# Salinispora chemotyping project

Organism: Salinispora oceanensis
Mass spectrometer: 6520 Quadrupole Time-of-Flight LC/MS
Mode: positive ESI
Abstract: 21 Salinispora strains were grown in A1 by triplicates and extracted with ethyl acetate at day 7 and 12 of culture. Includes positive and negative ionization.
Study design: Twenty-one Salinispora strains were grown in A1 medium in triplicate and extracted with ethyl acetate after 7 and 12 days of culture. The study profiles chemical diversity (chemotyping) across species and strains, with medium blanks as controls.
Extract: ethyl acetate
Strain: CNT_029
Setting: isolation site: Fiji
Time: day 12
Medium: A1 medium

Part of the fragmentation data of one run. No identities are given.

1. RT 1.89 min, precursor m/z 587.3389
mass: 123.089, intensity: 25
mass: 123.116, intensity: 3
mass: 183.159, intensity: 3
mass: 184.187, intensity: 2
mass: 201.120, intensity: 26
mass: 201.163, intensity: 3
mass: 385.242, intensity: 9
mass: 387.232, intensity: 9
mass: 401.250, intensity: 12
mass: 458.770, intensity: 3
mass: 500.148, intensity: 2
mass: 565.664, intensity: 3
mass: 587.345, intensity: 100

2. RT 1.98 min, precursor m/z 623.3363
mass: 106.057, intensity: 7
mass: 151.092, intensity: 11
mass: 151.108, intensity: 3
mass: 170.815, intensity: 2
mass: 204.107, intensity: 25
mass: 251.092, intensity: 13
mass: 339.204, intensity: 16
mass: 479.329, intensity: 23
mass: 479.367, intensity: 5
mass: 524.316, intensity: 2
mass: 607.310, intensity: 4
mass: 619.567, intensity: 6
mass: 620.563, intensity: 12
mass: 621.597, intensity: 3
mass: 623.330, intensity: 100

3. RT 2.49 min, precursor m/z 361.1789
mass: 154.085, intensity: 57
mass: 173.210, intensity: 5
mass: 207.261, intensity: 9
mass: 226.819, intensity: 5
mass: 231.114, intensity: 62
mass: 231.152, intensity: 8
mass: 231.185, intensity: 5
mass: 232.107, intensity: 30
mass: 261.024, intensity: 7
mass: 261.036, intensity: 7
mass: 262.125, intensity: 16
mass: 270.698, intensity: 7
mass: 323.227, intensity: 18
mass: 343.172, intensity: 100
mass: 343.699, intensity: 9
mass: 344.169, intensity: 76
mass: 344.236, intensity: 13
